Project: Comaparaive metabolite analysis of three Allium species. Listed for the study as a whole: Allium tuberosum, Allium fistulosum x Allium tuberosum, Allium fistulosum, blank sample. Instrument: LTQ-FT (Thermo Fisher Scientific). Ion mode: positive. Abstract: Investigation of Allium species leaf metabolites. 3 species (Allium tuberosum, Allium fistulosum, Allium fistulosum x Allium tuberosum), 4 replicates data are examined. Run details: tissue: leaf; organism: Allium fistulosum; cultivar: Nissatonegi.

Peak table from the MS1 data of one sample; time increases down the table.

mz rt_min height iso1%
1041.321 53.12 1.2e4 -
810.956 53.12 1.0e4 -
897.633 53.15 6.7e4 -
628.186 53.15 3.8e4 -
1019.226 53.15 3.5e4 -
942.289 53.15 2.3e4 -
793.249 53.15 2.0e4 -
701.401 53.15 1.4e4 -
1140.703 53.15 1.2e4 -
776.220 53.19 2.1e4 60
1102.672 53.19 9.6e3 -
376.028 53.22 1.5e4 -
271.189 53.22 1.3e4 -
940.265 53.22 1.1e4 -
1110.633 53.24 3.4e4 -
555.168 53.27 1.6e4 -
637.314 53.27 1.4e4 -
925.303 53.27 1.2e4 -
610.245 53.27 1.1e4 -
867.267 53.27 1.1e4 -
600.434 53.29 3.0e4 -
583.406 53.29 1.8e4 -
703.202 53.29 1.7e4 -
1209.708 53.29 1.6e4 -
630.182 53.29 1.3e4 -
889.215 53.29 1.3e4 -
810.877 53.29 1.2e4 59
600.447 53.29 1.0e4 -
1012.283 53.29 9.7e3 93
565.406 53.32 6.1e4 -
1111.134 53.32 5.9e4 33
650.125 53.32 1.5e4 -
724.145 53.35 1.2e4 -
924.300 53.35 1.2e4 -
593.149 53.35 9.6e3 -
599.431 53.37 6.5e4 -
716.216 53.37 1.6e4 -
280.249 53.37 1.1e4 -
1123.548 53.37 1.1e4 -
381.037 53.42 4.6e4 -
612.293 53.42 1.7e4 -
629.184 53.42 1.6e4 -
308.001 53.45 5.4e4 -
1124.726 53.45 3.7e4 -
1005.251 53.45 2.1e4 77
965.256 53.45 1.5e4 -
568.184 53.45 1.5e4 -
812.424 53.45 1.4e4 -
892.238 53.45 1.3e4 -
609.246 53.45 1.1e4 -
799.164 53.45 1.1e4 -
948.205 53.48 3.6e4 -
1253.543 53.48 3.2e4 -
540.949 53.48 2.8e4 -
556.166 53.48 1.7e4 -
1039.323 53.48 1.6e4 -
553.362 53.48 1.3e4 -
718.214 53.48 1.3e4 -
1140.703 53.48 1.1e4 -
569.192 53.51 1.8e4 -
663.456 53.51 1.4e4 -
1093.246 53.51 1.4e4 -
968.303 53.51 1.3e4 -
932.230 53.51 1.2e4 -
469.348 53.51 1.1e4 -
609.313 53.51 1.0e4 -
929.267 53.51 9.9e3 -
378.040 53.54 4.3e4 -
702.202 53.54 4.0e4 -
1039.495 53.54 2.7e4 -
1004.253 53.54 2.4e4 -
810.373 53.54 1.4e4 -
1254.546 53.56 2.0e4 -
1271.691 53.56 1.7e4 58
537.160 53.56 1.5e4 -
1022.225 53.56 1.3e4 -
1040.322 53.56 1.3e4 81
723.383 53.56 1.3e4 -
813.375 53.56 1.2e4 -
719.230 53.59 1.8e4 -
810.957 53.59 1.2e4 -
924.301 53.59 1.1e4 -
811.443 53.59 1.1e4 -
706.209 53.62 9.5e3 -
1111.636 53.65 3.7e4 -
642.201 53.65 2.0e4 -
378.022 53.65 1.2e4 -
469.348 53.65 1.1e4 -
435.291 53.67 3.0e4 -
615.395 53.67 1.6e4 -
718.229 53.70 3.8e4 -
704.199 53.70 1.5e4 -
599.351 53.70 1.4e4 -
599.344 53.70 1.0e4 -
583.407 53.72 2.7e4 36
1112.137 53.72 1.8e4 -
565.406 53.75 7.3e4 33
1110.633 53.75 4.2e4 128
1111.094 53.75 1.8e4 -
565.396 53.75 1.3e4 -
616.410 53.78 5.5e4 24
667.166 53.78 1.4e4 -
938.318 53.80 1.1e4 -
377.046 53.83 1.0e4 -
470.359 53.85 2.4e4 -
1495.660 53.85 1.9e4 -
899.640 53.85 1.5e4 -
600.446 53.85 1.1e4 -
686.189 53.85 1.0e4 -
866.269 53.88 3.1e4 -
642.225 53.88 2.0e4 -
716.218 53.88 1.6e4 -
945.183 53.88 9.8e3 -
642.200 53.91 2.3e4 -
1118.635 53.91 1.7e4 119
1225.706 53.94 7.7e4 74
864.273 53.94 7.5e4 -
639.405 53.94 5.0e4 50
924.253 53.94 2.5e4 -
1016.309 53.94 1.6e4 -
939.268 53.94 1.4e4 -
798.165 53.94 1.4e4 -
612.293 53.94 1.3e4 -
618.414 53.94 1.1e4 -
1072.317 53.99 2.8e4 -
311.995 53.99 2.0e4 -
609.313 53.99 2.0e4 -
645.210 53.99 1.8e4 -
1255.543 53.99 1.7e4 -
702.232 53.99 1.4e4 -
777.212 53.99 1.1e4 -
1123.548 53.99 9.6e3 -
308.001 54.02 4.1e4 -
1001.294 54.02 3.2e4 -
963.259 54.02 2.4e4 -
721.512 54.02 1.8e4 -
1041.321 54.02 1.8e4 -
1075.315 54.02 1.6e4 -
1140.627 54.02 1.5e4 -
792.446 54.02 1.5e4 -
1132.746 54.02 1.4e4 -
938.247 54.02 1.3e4 -
998.267 54.02 1.1e4 -
998.324 54.02 9.6e3 -
999.297 54.05 5.6e4 -
810.402 54.05 5.3e4 43
309.998 54.05 4.0e4 -
609.241 54.05 1.7e4 -
816.219 54.05 1.4e4 -
633.153 54.05 1.2e4 -
702.244 54.05 1.0e4 -
1126.656 54.07 1.3e4 -
609.212 54.07 9.4e3 -
1073.317 54.10 2.2e4 87
594.158 54.10 1.6e4 -
371.102 54.10 1.4e4 -
743.196 54.10 1.2e4 -
1123.754 54.13 2.9e4 68
965.274 54.16 1.2e4 -
1088.333 54.19 1.9e4 72
739.357 54.19 1.8e4 -
1271.685 54.19 1.7e4 -
1002.293 54.19 1.5e4 -
611.279 54.19 1.3e4 -
612.211 54.19 1.2e4 -
630.216 54.19 1.1e4 -
469.362 54.19 1.0e4 -
1273.746 54.22 3.7e4 -
872.188 54.22 2.4e4 88
1086.333 54.22 2.3e4 -
685.440 54.22 2.0e4 -
864.252 54.22 1.7e4 -
1147.338 54.22 1.1e4 -
644.220 54.22 1.0e4 -
643.198 54.22 1.0e4 -
998.265 54.22 9.8e3 -
1003.253 54.25 3.6e4 82
1021.224 54.25 3.0e4 -
1040.489 54.25 3.0e4 -
891.284 54.25 2.0e4 53
1077.273 54.25 1.7e4 -
968.302 54.25 1.5e4 -
378.029 54.28 6.1e4 -
929.232 54.28 5.0e4 91
309.999 54.28 3.9e4 -
855.212 54.28 1.9e4 -
853.254 54.28 1.8e4 -
628.219 54.28 1.7e4 -
701.402 54.28 1.7e4 -
726.466 54.28 1.5e4 -
1012.314 54.31 5.9e4 81
941.291 54.31 4.4e4 -
948.206 54.31 3.8e4 54
1019.226 54.31 3.8e4 -
723.383 54.31 2.1e4 -
832.302 54.31 1.9e4 -
998.297 54.34 7.9e4 -
308.001 54.34 3.9e4 -
966.305 54.34 3.4e4 -
1005.252 54.34 2.3e4 62
642.201 54.34 2.3e4 -
629.185 54.34 2.2e4 -
1095.246 54.34 1.9e4 -
1093.246 54.34 1.9e4 -
938.267 54.34 1.8e4 -
1039.323 54.34 1.6e4 -
925.303 54.34 1.5e4 -
871.187 54.37 3.8e4 -
1495.659 54.37 1.6e4 -
799.164 54.37 1.3e4 -
810.455 54.37 1.1e4 -
669.177 54.37 1.1e4 -
378.022 54.37 9.6e3 -
631.193 54.40 3.2e4 -
553.598 54.40 1.9e4 -
892.238 54.40 1.6e4 -
718.428 54.40 1.4e4 -
610.215 54.40 1.4e4 -
469.348 54.40 1.0e4 -
851.258 54.43 5.6e4 -
1020.227 54.43 3.1e4 -
932.228 54.43 1.8e4 -
867.269 54.45 1.6e4 -
600.435 54.45 1.4e4 -
1078.273 54.45 1.4e4 -
663.456 54.45 1.4e4 -
377.048 54.45 1.2e4 -
595.158 54.45 1.2e4 -
1015.311 54.48 2.7e4 -
1087.334 54.48 2.5e4 -
694.500 54.48 2.1e4 -
793.251 54.48 2.1e4 -
702.202 54.48 2.0e4 -
797.403 54.48 1.8e4 -
776.220 54.48 1.5e4 -
640.409 54.48 1.1e4 -
376.051 54.48 9.4e3 -
380.029 54.51 2.8e4 -
965.255 54.51 1.5e4 -
609.233 54.51 1.1e4 -
599.373 54.51 1.0e4 -
1125.763 54.51 9.5e3 -
599.432 54.54 3.3e4 -
616.410 54.54 2.4e4 -
1094.246 54.54 1.9e4 -
1132.749 54.54 1.8e4 -
1140.626 54.54 1.2e4 -
817.213 54.54 1.1e4 -
601.428 54.57 6.7e4 39
600.404 54.57 6.6e4 20
601.419 54.57 6.0e4 14
852.254 54.57 3.9e4 -
649.127 54.57 3.3e4 38
1110.635 54.57 2.9e4 99
1075.314 54.57 1.5e4 -
594.159 54.57 1.5e4 -
599.422 54.59 7.7e4 -
583.417 54.59 6.1e4 -
1000.295 54.59 5.2e4 -
378.041 54.59 4.2e4 -
1209.710 54.59 3.4e4 90
565.406 54.59 2.9e4 -
702.202 54.59 2.4e4 -
1146.337 54.59 1.5e4 -
925.253 54.59 1.5e4 -
812.424 54.59 1.2e4 -
583.405 54.59 1.1e4 -
629.216 54.59 1.1e4 56
630.183 54.62 2.0e4 -
938.317 54.62 1.1e4 -
642.225 54.65 1.8e4 -
1077.270 54.65 1.2e4 -
1140.702 54.65 1.2e4 -
850.236 54.68 1.9e4 -
924.301 54.68 1.7e4 -
632.191 54.68 1.4e4 -
615.396 54.68 1.3e4 -
1124.726 54.71 3.1e4 -
642.201 54.71 2.3e4 -
1012.282 54.71 1.3e4 -
630.204 54.74 3.1e4 -
1002.292 54.74 1.1e4 -
808.563 54.77 2.5e4 46
1139.699 54.77 1.5e4 -
968.302 54.77 1.2e4 -
1125.764 54.77 1.0e4 -
773.525 54.80 2.2e4 -
813.517 54.80 1.7e4 -
799.162 54.80 1.7e4 -
611.159 54.80 1.5e4 -
892.237 54.80 1.3e4 -
644.220 54.80 9.4e3 -
1123.719 54.83 4.2e4 -
271.189 54.83 1.4e4 -
1271.688 54.86 1.2e4 -
1006.251 54.86 1.0e4 -
897.607 54.86 1.0e4 -
778.201 54.86 9.7e3 -
628.186 54.90 5.4e4 -
792.445 54.90 1.6e4 -
595.157 54.90 1.6e4 -
627.380 54.90 1.2e4 -
833.299 54.90 1.1e4 -
1124.539 54.90 1.0e4 -
929.262 54.90 1.0e4 -
1253.542 54.93 3.3e4 75
1040.324 54.93 1.7e4 -
1142.669 54.93 1.1e4 -
703.202 54.93 1.1e4 -
704.200 54.93 1.0e4 -
1272.743 54.96 7.8e4 -
965.304 54.96 4.7e4 -
798.167 54.96 2.1e4 -
553.362 54.96 1.5e4 -
1147.341 54.96 1.2e4 -
610.213 55.00 9.7e3 -
553.931 55.06 2.9e4 -
236.178 55.06 1.4e4 -
612.211 55.06 1.1e4 -
609.240 55.09 5.2e4 20
541.618 55.09 4.3e4 -
570.828 55.09 4.3e4 -
609.312 55.09 3.1e4 -
1101.667 55.09 2.4e4 -
553.254 55.09 2.3e4 -
820.405 55.09 2.2e4 -
852.396 55.09 2.2e4 91
834.411 55.09 2.0e4 -
541.291 55.09 1.8e4 -
812.918 55.09 1.4e4 -
843.457 55.11 4.2e4 60
378.029 55.13 7.6e4 -
1081.225 55.16 3.6e4 -
1080.556 55.18 6.6e4 39
810.971 55.18 1.8e4 -
608.269 55.18 1.2e4 -
820.154 55.20 2.9e4 -
1114.519 55.20 1.8e4 129
611.298 55.20 1.7e4 -
811.376 55.23 4.4e4 22
1116.059 55.23 3.1e4 -
307.993 55.23 3.0e4 -
1495.664 55.23 1.9e4 -
548.271 55.23 1.7e4 -
415.450 55.25 2.9e4 -
811.888 55.25 1.2e4 -
309.993 55.27 4.9e4 -
1080.222 55.27 3.6e4 -
1102.669 55.27 1.9e4 -
309.987 55.32 1.2e4 -
267.951 55.34 4.6e4 -
307.994 55.34 2.9e4 -
309.991 55.34 2.6e4 -
609.230 55.34 1.5e4 -
1119.729 55.37 1.2e4 -
265.954 55.39 6.6e4 -
269.948 55.41 1.1e4 -
309.004 55.46 7.8e4 -
1139.619 55.48 1.3e4 -
819.903 55.55 1.4e4 -
1253.536 55.58 1.6e4 84
810.485 55.58 1.0e4 80
534.938 55.60 1.5e4 -
307.997 55.65 4.5e4 13
265.954 55.67 7.4e4 -
304.634 55.67 1.2e4 -
822.403 55.67 1.2e4 -
811.874 55.67 1.2e4 -
810.792 55.67 9.4e3 -
310.001 55.69 5.0e4 -
810.270 55.69 1.0e4 -
535.272 55.72 1.2e4 -
808.409 55.74 1.1e4 -
267.952 55.76 5.0e4 -
810.319 55.79 1.7e4 -
1186.658 55.79 1.6e4 -
307.989 55.79 1.3e4 -
608.269 55.79 1.0e4 -
553.931 55.81 2.4e4 56
548.604 55.81 1.4e4 -
817.991 55.81 1.3e4 -
1103.671 55.81 1.1e4 -
811.389 55.83 4.8e4 -
313.992 55.83 4.0e4 -
1101.667 55.83 3.5e4 -
415.199 55.83 2.6e4 -
553.254 55.83 2.4e4 86
811.888 55.83 1.9e4 -
820.406 55.83 1.9e4 -
820.154 55.83 1.7e4 63
571.331 55.83 1.7e4 -
829.876 55.83 1.5e4 -
1104.709 55.83 1.2e4 -
810.502 55.83 1.1e4 -
810.983 55.83 1.1e4 97
812.994 55.88 1.2e4 -
540.940 55.90 1.8e4 -
609.220 55.90 1.4e4 -
310.001 55.93 5.3e4 -
1123.718 55.93 9.8e3 -
